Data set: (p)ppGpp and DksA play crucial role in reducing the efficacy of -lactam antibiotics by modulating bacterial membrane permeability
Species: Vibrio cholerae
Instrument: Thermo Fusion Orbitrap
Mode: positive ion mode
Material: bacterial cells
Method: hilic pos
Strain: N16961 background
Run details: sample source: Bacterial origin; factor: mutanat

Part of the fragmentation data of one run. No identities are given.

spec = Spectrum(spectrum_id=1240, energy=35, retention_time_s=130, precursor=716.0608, peak_list={287.045: 100, 179.041: 91, 285.048: 89, 340.049: 49, 177.044: 46, 88.064: 46, 289.042: 38, 181.038: 36, 342.046: 30, 338.052: 25, 283.051: 24, 90.061: 20, 288.041: 19, 71.037: 18, 286.045: 18, 341.046: 14, 339.049: 13, 232.045: 11})

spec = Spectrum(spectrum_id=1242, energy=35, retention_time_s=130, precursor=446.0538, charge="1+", peak_list={88.064: 100, 179.041: 37, 90.061: 33, 177.044: 32, 71.037: 22, 99.045: 18, 73.035: 10, 285.048: 10, 420.100: 8, 91.983: 8, 105.091: 8, 411.344: 7, 68.063: 7})

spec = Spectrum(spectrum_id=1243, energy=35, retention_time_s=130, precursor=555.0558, peak_list={179.041: 100, 285.048: 77, 287.045: 63, 88.064: 53, 177.044: 43, 340.049: 39, 342.046: 39, 181.038: 34, 289.043: 32, 90.061: 27, 71.037: 24, 338.052: 21, 283.051: 16, 393.053: 15, 328.323: 12, 448.051: 10, 137.980: 10, 105.091: 10})

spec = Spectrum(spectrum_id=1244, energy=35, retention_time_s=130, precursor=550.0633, peak_list={177.044: 100, 283.051: 70, 285.049: 70, 88.064: 68, 336.055: 47, 179.041: 40, 338.051: 33, 71.037: 23, 230.048: 19, 90.061: 14, 149.991: 11, 389.060: 11, 391.056: 10, 149.998: 8, 227.896: 7, 358.057: 7, 146.140: 7, 82.006: 7})

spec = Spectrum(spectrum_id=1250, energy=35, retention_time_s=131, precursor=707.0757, peak_list={283.051: 100, 177.044: 65, 336.055: 36, 88.064: 26, 230.048: 10, 71.038: 8, 389.058: 5, 194.071: 4, 105.091: 3, 124.041: 2, 247.074: 1})

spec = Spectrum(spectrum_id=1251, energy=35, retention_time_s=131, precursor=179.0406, peak_list={173.533: 100, 173.554: 43, 66.606: 40, 129.485: 40, 104.005: 36, 119.418: 36, 62.399: 36, 58.322: 35, 79.227: 34, 95.924: 34, 94.355: 34, 69.554: 33, 86.032: 33, 54.654: 33, 173.520: 33, 81.682: 33, 54.154: 28})

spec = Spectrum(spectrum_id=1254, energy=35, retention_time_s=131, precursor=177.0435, peak_list={173.535: 100, 124.085: 47, 105.412: 43, 126.487: 43, 81.650: 43, 74.467: 42, 75.804: 41, 85.969: 38, 53.149: 38, 63.933: 35})

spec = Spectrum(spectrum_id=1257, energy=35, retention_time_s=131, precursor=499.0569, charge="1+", peak_list={88.064: 100, 179.041: 88, 177.044: 75, 71.038: 36, 90.061: 29, 285.048: 14, 181.038: 13, 73.034: 12, 105.091: 10, 283.052: 8, 126.038: 8, 330.407: 7, 203.104: 6, 194.046: 6, 94.133: 6, 97.068: 5})

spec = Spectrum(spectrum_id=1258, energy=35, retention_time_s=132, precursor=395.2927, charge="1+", peak_list={378.267: 100, 377.263: 30, 88.064: 21, 76.057: 18, 149.873: 17, 150.902: 17, 130.121: 17, 219.254: 16})

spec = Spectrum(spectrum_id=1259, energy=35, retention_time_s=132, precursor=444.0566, peak_list={88.064: 100, 177.044: 48, 179.041: 35, 71.037: 34, 285.049: 22, 90.061: 21, 283.052: 12, 105.091: 9, 355.863: 8, 66.932: 8})

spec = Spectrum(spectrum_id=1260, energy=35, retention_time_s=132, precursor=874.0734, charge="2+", peak_list={340.049: 100, 338.052: 95, 285.048: 77, 339.050: 58, 179.041: 57, 473.556: 56, 472.557: 55, 177.044: 52, 287.045: 51, 446.056: 50, 393.052: 44, 471.560: 42, 365.552: 40, 283.052: 34, 447.054: 34, 391.055: 32, 474.555: 32, 336.055: 31})

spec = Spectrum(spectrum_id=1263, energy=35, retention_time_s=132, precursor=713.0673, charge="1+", peak_list={179.042: 100, 177.044: 92, 338.052: 31, 340.049: 24, 285.048: 23, 181.038: 23, 287.045: 13, 283.051: 9, 336.055: 9, 342.046: 5, 88.064: 2, 289.043: 2, 232.045: 2, 105.091: 1, 71.037: 1, 339.051: 1})

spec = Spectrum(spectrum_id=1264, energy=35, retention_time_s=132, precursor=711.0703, peak_list={285.048: 100, 177.044: 79, 283.051: 74, 179.041: 53, 338.052: 41, 88.064: 34, 287.045: 26, 336.055: 21, 71.038: 17, 340.049: 14, 230.048: 9, 232.045: 9, 90.061: 6, 181.038: 6, 391.055: 4, 194.071: 4, 105.091: 3, 73.035: 3})

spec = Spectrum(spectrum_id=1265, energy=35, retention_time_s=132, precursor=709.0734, peak_list={283.051: 100, 177.044: 85, 285.048: 63, 88.064: 35, 336.055: 33, 338.052: 28, 179.041: 26, 71.038: 15, 230.048: 12, 232.045: 5, 194.071: 4, 105.091: 4, 389.058: 3, 90.061: 3, 391.055: 3, 124.041: 3, 196.068: 1, 247.075: 1})

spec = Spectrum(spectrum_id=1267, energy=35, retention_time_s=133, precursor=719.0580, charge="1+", peak_list={287.045: 100, 289.042: 81, 179.041: 76, 181.038: 65, 285.048: 42, 342.046: 39, 88.064: 34, 90.061: 33, 340.049: 29, 177.044: 20, 291.039: 20, 344.043: 15, 183.035: 13, 71.038: 12, 234.042: 11, 73.035: 10, 232.045: 8, 338.052: 7})

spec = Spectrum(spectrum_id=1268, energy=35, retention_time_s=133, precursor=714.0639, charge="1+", peak_list={285.048: 100, 179.041: 72, 287.045: 64, 177.044: 58, 340.049: 46, 88.064: 44, 338.052: 41, 283.051: 37, 181.038: 22, 286.044: 18, 339.049: 18, 71.037: 18, 90.061: 16, 289.042: 15, 341.046: 12, 232.045: 12, 393.053: 11, 288.041: 10})

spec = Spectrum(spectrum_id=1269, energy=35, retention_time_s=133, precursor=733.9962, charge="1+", peak_list={108.993: 100, 305.978: 72, 91.967: 61, 358.981: 49, 360.978: 47, 307.975: 44, 199.971: 41, 197.974: 39, 110.991: 33, 303.980: 26, 93.964: 17, 252.974: 16, 356.984: 12, 126.020: 10, 362.975: 10, 201.968: 10, 250.978: 9, 254.971: 7})

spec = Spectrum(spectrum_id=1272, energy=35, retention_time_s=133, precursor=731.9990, peak_list={108.993: 100, 91.967: 90, 305.978: 68, 358.981: 58, 197.974: 50, 303.981: 47, 199.971: 40, 356.984: 33, 110.991: 22, 360.978: 21, 250.977: 16, 307.975: 16, 93.964: 16, 252.974: 13, 109.977: 7, 201.968: 5, 126.020: 5, 254.971: 4})

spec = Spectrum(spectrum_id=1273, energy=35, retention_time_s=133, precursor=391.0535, peak_list={88.064: 100, 149.024: 91, 71.037: 57, 90.061: 32, 94.878: 32, 358.746: 32, 219.926: 31, 212.123: 30, 138.029: 30, 138.835: 30, 154.993: 29, 271.104: 29, 66.955: 29, 79.099: 27})

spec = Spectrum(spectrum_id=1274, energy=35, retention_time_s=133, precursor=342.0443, peak_list={85.857: 100, 90.332: 88, 150.284: 84, 66.083: 81, 264.641: 81, 50.877: 80, 83.754: 78, 101.469: 77, 70.751: 75, 53.264: 75, 83.407: 75, 131.563: 74, 59.732: 74, 80.279: 73, 53.627: 72, 103.468: 69})

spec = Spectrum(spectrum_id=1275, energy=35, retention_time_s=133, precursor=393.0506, peak_list={376.261: 100, 302.188: 10, 57.070: 8, 209.129: 5, 292.203: 4, 275.176: 4, 293.187: 3, 218.130: 2})

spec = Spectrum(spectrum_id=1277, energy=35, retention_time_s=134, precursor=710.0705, peak_list={177.044: 100, 283.051: 94, 285.048: 87, 338.052: 52, 88.064: 46, 179.041: 43, 336.055: 41, 71.038: 18, 284.047: 15, 337.052: 14, 230.048: 13, 287.045: 13, 391.055: 12, 286.044: 9, 178.042: 9, 232.044: 8, 340.049: 7, 389.058: 6})

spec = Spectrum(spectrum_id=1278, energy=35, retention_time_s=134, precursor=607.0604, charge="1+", peak_list={285.048: 100, 287.045: 89, 179.041: 70, 88.064: 68, 177.044: 61, 340.049: 51, 338.052: 41, 283.052: 29, 181.039: 27, 71.037: 26, 90.061: 25, 289.042: 19, 393.053: 18, 232.044: 15, 342.046: 14, 336.054: 13, 446.056: 13, 395.051: 12})

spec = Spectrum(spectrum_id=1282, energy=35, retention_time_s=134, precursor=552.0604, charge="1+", peak_list={285.048: 100, 177.044: 95, 179.041: 86, 88.064: 76, 283.051: 52, 338.052: 51, 287.045: 48, 340.049: 32, 71.037: 27, 336.054: 23, 90.061: 20, 232.045: 16, 391.055: 12, 181.038: 12, 393.053: 10, 73.034: 9, 444.059: 8, 342.047: 7})

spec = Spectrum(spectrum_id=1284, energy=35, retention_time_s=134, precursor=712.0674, peak_list={285.048: 100, 177.044: 77, 283.051: 62, 179.041: 57, 338.051: 55, 88.064: 42, 287.045: 39, 340.049: 29, 336.055: 21, 71.037: 19, 286.044: 16, 339.049: 16, 391.055: 11, 181.038: 11, 90.061: 10, 230.048: 10, 284.047: 9, 232.045: 9})

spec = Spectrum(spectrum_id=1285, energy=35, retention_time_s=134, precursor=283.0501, peak_list={155.103: 100, 241.759: 98, 188.110: 97, 59.927: 91})

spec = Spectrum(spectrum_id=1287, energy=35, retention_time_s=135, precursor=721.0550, peak_list={289.042: 100, 287.045: 93, 181.038: 80, 179.041: 76, 291.039: 48, 342.046: 43, 90.061: 36, 88.064: 33, 344.043: 30, 183.035: 23, 340.048: 20, 285.048: 19, 177.044: 16, 234.042: 14, 71.038: 12, 73.035: 12, 236.039: 8, 397.046: 7})

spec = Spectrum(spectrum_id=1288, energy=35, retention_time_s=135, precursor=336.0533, peak_list={59.049: 100, 88.064: 93, 57.070: 69, 103.076: 69, 71.037: 66, 71.086: 66, 112.896: 63, 148.928: 33, 313.125: 33, 123.054: 33})

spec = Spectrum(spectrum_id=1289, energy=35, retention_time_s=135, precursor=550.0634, peak_list={285.049: 100, 177.044: 93, 283.051: 87, 88.064: 75, 338.052: 54, 179.041: 40, 71.038: 38, 336.054: 38, 230.048: 14, 389.058: 12, 442.060: 11, 391.054: 10, 105.091: 9, 393.052: 9, 360.958: 9, 243.273: 9, 377.192: 9, 72.088: 9})

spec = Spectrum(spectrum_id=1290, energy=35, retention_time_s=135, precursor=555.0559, peak_list={179.041: 100, 287.045: 97, 285.049: 85, 88.064: 70, 181.038: 70, 289.042: 53, 177.044: 50, 340.049: 48, 342.046: 45, 338.052: 42, 90.061: 38, 71.037: 28, 283.051: 21, 450.051: 14, 446.056: 14, 344.044: 13, 336.792: 12, 148.973: 12})

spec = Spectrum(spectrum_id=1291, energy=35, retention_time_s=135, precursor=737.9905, peak_list={108.993: 100, 307.975: 84, 110.991: 68, 360.978: 60, 91.967: 55, 305.978: 51, 362.975: 50, 199.971: 47, 309.972: 46, 201.968: 35, 93.964: 33, 358.981: 21, 254.971: 16, 197.974: 16, 252.974: 14, 364.973: 12, 338.051: 12, 126.020: 9})

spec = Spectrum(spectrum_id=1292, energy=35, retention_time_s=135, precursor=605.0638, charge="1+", peak_list={285.048: 100, 177.044: 82, 88.064: 67, 179.041: 64, 338.052: 60, 283.051: 59, 287.045: 42, 336.054: 32, 71.037: 29, 340.049: 23, 90.061: 20, 391.055: 15, 181.038: 10, 230.047: 9, 232.045: 8, 446.056: 8, 124.041: 8, 194.071: 7})

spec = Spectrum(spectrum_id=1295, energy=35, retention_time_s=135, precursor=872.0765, peak_list={338.052: 100, 285.048: 85, 177.044: 63, 391.055: 56, 283.051: 55, 340.049: 53, 179.041: 50, 336.054: 46, 287.045: 39, 444.058: 34, 393.052: 33, 472.557: 31, 392.053: 29, 471.557: 27, 446.055: 24, 499.059: 22, 88.064: 21, 445.057: 21})

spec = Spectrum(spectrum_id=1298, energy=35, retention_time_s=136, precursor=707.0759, peak_list={283.051: 100, 177.044: 66, 336.055: 36, 88.064: 28, 230.048: 10, 71.038: 9, 389.058: 5, 105.091: 4, 194.071: 3, 124.041: 2})

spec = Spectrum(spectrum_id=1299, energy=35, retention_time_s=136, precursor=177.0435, peak_list={102.603: 100, 74.833: 96, 82.044: 92, 114.396: 91, 86.146: 89, 132.474: 87, 67.246: 86, 141.937: 85, 120.225: 83, 138.681: 83, 55.181: 82, 120.549: 71})

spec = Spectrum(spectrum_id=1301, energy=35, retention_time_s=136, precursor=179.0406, peak_list={72.001: 100, 53.024: 91, 81.101: 89})

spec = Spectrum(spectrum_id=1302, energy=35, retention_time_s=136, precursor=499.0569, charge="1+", peak_list={88.064: 100, 179.041: 84, 177.044: 65, 71.038: 34, 90.061: 25, 285.048: 19, 181.038: 14, 105.091: 12, 287.045: 10, 338.052: 9, 232.046: 7, 473.311: 7, 73.034: 6, 165.886: 5, 194.971: 5, 75.026: 5, 352.055: 5, 191.840: 5})

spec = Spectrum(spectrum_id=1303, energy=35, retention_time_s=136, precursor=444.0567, peak_list={88.064: 100, 71.038: 36, 177.044: 36, 179.041: 17, 90.061: 15, 105.091: 13, 285.049: 11, 283.050: 11, 71.039: 9, 58.982: 7, 73.034: 7, 54.998: 6})

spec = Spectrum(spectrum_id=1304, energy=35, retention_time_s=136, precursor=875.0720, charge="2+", peak_list={338.052: 100, 340.049: 97, 446.056: 58, 339.050: 57, 473.555: 57, 393.052: 51, 179.041: 51, 285.048: 50, 472.558: 49, 287.045: 46, 177.044: 42, 474.554: 40, 448.052: 39, 365.552: 37, 342.046: 33, 312.548: 33, 366.551: 32, 391.054: 28})

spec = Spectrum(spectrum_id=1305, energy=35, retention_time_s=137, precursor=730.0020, peak_list={108.993: 100, 303.980: 72, 91.967: 60, 356.984: 56, 197.974: 52, 305.978: 47, 358.981: 43, 199.970: 20, 250.977: 19, 126.020: 10, 252.974: 10, 110.991: 7, 55.990: 6, 93.964: 4, 109.977: 4, 639.497: 3, 676.721: 3, 350.215: 3})

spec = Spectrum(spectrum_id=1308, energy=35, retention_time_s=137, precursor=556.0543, peak_list={287.045: 100, 179.041: 83, 88.064: 53, 285.048: 53, 340.048: 48, 181.038: 41, 289.042: 40, 90.061: 33, 177.044: 31, 342.046: 30, 338.052: 21, 71.038: 18, 232.045: 17, 344.043: 14, 73.034: 14, 189.114: 13, 68.040: 12, 243.217: 12})

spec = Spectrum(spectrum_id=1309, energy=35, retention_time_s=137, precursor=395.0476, peak_list={377.264: 100, 378.267: 57, 88.064: 11, 303.192: 9, 90.061: 8, 223.143: 6, 357.773: 6, 114.985: 5, 140.929: 5, 276.240: 5, 92.864: 5})

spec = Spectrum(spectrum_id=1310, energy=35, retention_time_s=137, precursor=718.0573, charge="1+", peak_list={287.045: 100, 179.041: 87, 285.048: 71, 289.042: 64, 181.038: 53, 88.064: 48, 177.044: 38, 340.049: 36, 342.046: 35, 90.061: 32, 288.041: 27, 290.003: 20, 71.037: 18, 338.052: 17, 286.044: 16, 341.045: 15, 93.019: 13, 290.039: 13})

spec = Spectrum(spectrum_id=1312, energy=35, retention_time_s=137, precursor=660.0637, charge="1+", peak_list={285.048: 100, 287.045: 64, 179.041: 44, 88.064: 37, 177.044: 33, 283.051: 31, 340.049: 29, 338.051: 19, 71.037: 15, 90.061: 14, 181.038: 11, 149.994: 10, 232.045: 10, 234.042: 7, 336.055: 7, 149.972: 6, 491.134: 6, 246.815: 6})

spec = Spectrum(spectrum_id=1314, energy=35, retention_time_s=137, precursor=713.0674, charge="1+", peak_list={179.042: 100, 177.044: 89, 338.052: 31, 340.049: 26, 181.038: 24, 285.048: 23, 287.045: 14, 283.051: 9, 336.055: 9, 342.046: 6, 88.064: 2, 289.042: 2, 232.045: 2, 105.091: 1, 230.048: 1})

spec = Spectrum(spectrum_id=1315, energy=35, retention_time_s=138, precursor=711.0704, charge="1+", peak_list={285.048: 100, 177.044: 78, 283.051: 69, 179.041: 50, 338.052: 39, 88.064: 30, 287.045: 25, 336.055: 20, 71.038: 17, 340.049: 13, 232.045: 9, 230.048: 9, 90.061: 6, 181.038: 5, 194.071: 5, 391.055: 4, 73.035: 4, 105.091: 3})

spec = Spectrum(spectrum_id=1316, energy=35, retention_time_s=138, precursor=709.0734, peak_list={283.051: 100, 177.044: 84, 285.048: 60, 88.064: 33, 336.055: 32, 338.052: 29, 179.041: 26, 71.037: 14, 230.048: 11, 232.045: 5, 194.071: 5, 391.055: 4, 389.058: 3, 105.091: 3, 90.061: 3, 124.041: 3, 196.068: 1, 73.035: 1})

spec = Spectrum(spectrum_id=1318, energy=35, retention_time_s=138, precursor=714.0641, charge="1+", peak_list={285.048: 100, 179.041: 74, 287.045: 65, 177.044: 62, 88.064: 44, 340.049: 44, 338.052: 41, 283.051: 36, 181.038: 22, 286.044: 19, 71.038: 18, 339.049: 18, 90.061: 16, 289.043: 14, 342.046: 11, 232.045: 11, 336.055: 11, 393.052: 10})

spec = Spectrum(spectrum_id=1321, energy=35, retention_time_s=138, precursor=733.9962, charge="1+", peak_list={108.994: 100, 305.978: 73, 91.967: 63, 358.981: 49, 360.978: 44, 199.971: 43, 307.975: 40, 110.991: 34, 197.974: 33, 303.980: 29, 93.964: 19, 252.974: 18, 356.984: 13, 126.020: 11, 201.968: 10, 250.977: 10, 362.976: 9, 309.972: 6})

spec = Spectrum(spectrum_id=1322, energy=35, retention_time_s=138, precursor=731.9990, peak_list={108.993: 100, 305.978: 72, 91.967: 68, 358.981: 66, 303.981: 47, 197.974: 44, 356.984: 31, 199.971: 28, 360.978: 22, 110.991: 21, 307.975: 18, 252.974: 17, 250.977: 13, 93.964: 11, 126.020: 9, 55.990: 5, 109.977: 5, 201.968: 3})

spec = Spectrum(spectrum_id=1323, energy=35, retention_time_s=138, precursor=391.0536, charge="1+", peak_list={149.024: 100, 88.064: 98, 71.037: 64, 179.041: 58, 370.294: 48, 212.904: 43, 98.907: 39, 98.066: 37, 130.933: 36})

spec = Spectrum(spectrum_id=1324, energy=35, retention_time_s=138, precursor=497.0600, peak_list={177.044: 100, 88.064: 98, 179.041: 44, 71.037: 34, 285.048: 12, 90.061: 12, 124.041: 11, 73.034: 7, 105.091: 7, 420.241: 7, 432.529: 7, 123.848: 7, 283.052: 7, 207.058: 7, 215.816: 6, 254.199: 6, 305.028: 6, 440.265: 6})

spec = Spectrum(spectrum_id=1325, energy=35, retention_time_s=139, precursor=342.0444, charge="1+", peak_list={152.057: 100, 88.064: 78, 162.157: 73, 206.968: 72, 319.768: 72, 111.075: 71, 283.355: 63, 241.050: 63, 122.066: 63, 90.061: 62, 69.056: 60, 107.952: 59, 67.038: 58})

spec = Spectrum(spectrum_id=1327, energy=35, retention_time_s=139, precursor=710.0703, peak_list={283.051: 100, 177.044: 99, 285.048: 97, 88.064: 57, 338.052: 55, 179.041: 42, 336.055: 40, 71.038: 18, 284.048: 18, 287.045: 14, 230.048: 13, 337.053: 13, 178.041: 12, 391.055: 10, 340.049: 10, 232.044: 9, 286.044: 8, 90.061: 8})

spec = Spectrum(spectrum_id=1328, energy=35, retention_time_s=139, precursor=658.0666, peak_list={285.048: 100, 283.051: 70, 177.044: 48, 88.064: 45, 179.041: 38, 287.046: 34, 338.052: 32, 71.037: 22, 340.048: 16, 232.044: 11, 90.061: 10, 336.055: 9, 354.690: 7, 651.528: 6, 550.454: 6, 146.878: 6, 264.733: 5, 90.026: 5})

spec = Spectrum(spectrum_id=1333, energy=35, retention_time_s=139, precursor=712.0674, peak_list={285.048: 100, 177.044: 78, 283.051: 61, 179.041: 61, 338.052: 55, 88.064: 42, 287.045: 38, 340.049: 28, 336.055: 21, 339.049: 18, 71.038: 18, 286.045: 16, 284.047: 12, 90.061: 12, 391.055: 10, 232.045: 10, 337.052: 10, 178.041: 9})

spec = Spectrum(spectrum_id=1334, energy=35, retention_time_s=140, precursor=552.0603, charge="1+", peak_list={285.048: 100, 179.041: 75, 177.044: 74, 88.064: 63, 283.051: 62, 338.052: 56, 287.046: 41, 71.038: 35, 340.049: 32, 336.054: 21, 393.053: 13, 90.061: 11, 342.046: 10, 391.055: 10, 181.038: 9, 232.045: 9, 351.660: 5, 105.091: 5})

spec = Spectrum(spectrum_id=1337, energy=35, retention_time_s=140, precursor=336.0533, peak_list={59.049: 100, 88.064: 78, 112.896: 76, 103.076: 51, 71.086: 33, 269.095: 28, 176.957: 28, 178.112: 27})

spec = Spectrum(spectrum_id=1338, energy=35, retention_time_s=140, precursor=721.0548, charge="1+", peak_list={289.042: 100, 287.045: 84, 181.038: 79, 179.041: 60, 88.064: 37, 291.039: 36, 90.061: 36, 342.046: 33, 344.043: 31, 183.035: 22, 285.048: 22, 340.049: 20, 73.035: 15, 234.042: 13, 177.044: 12, 71.037: 9, 236.039: 8, 107.088: 6})

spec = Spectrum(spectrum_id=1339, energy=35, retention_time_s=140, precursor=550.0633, peak_list={283.051: 100, 177.044: 95, 285.048: 86, 88.064: 55, 179.041: 44, 338.051: 42, 336.054: 41, 71.037: 24, 105.090: 17, 444.058: 16, 90.061: 16, 230.047: 14, 367.253: 12, 110.985: 11, 356.249: 11, 201.888: 11, 511.053: 10})
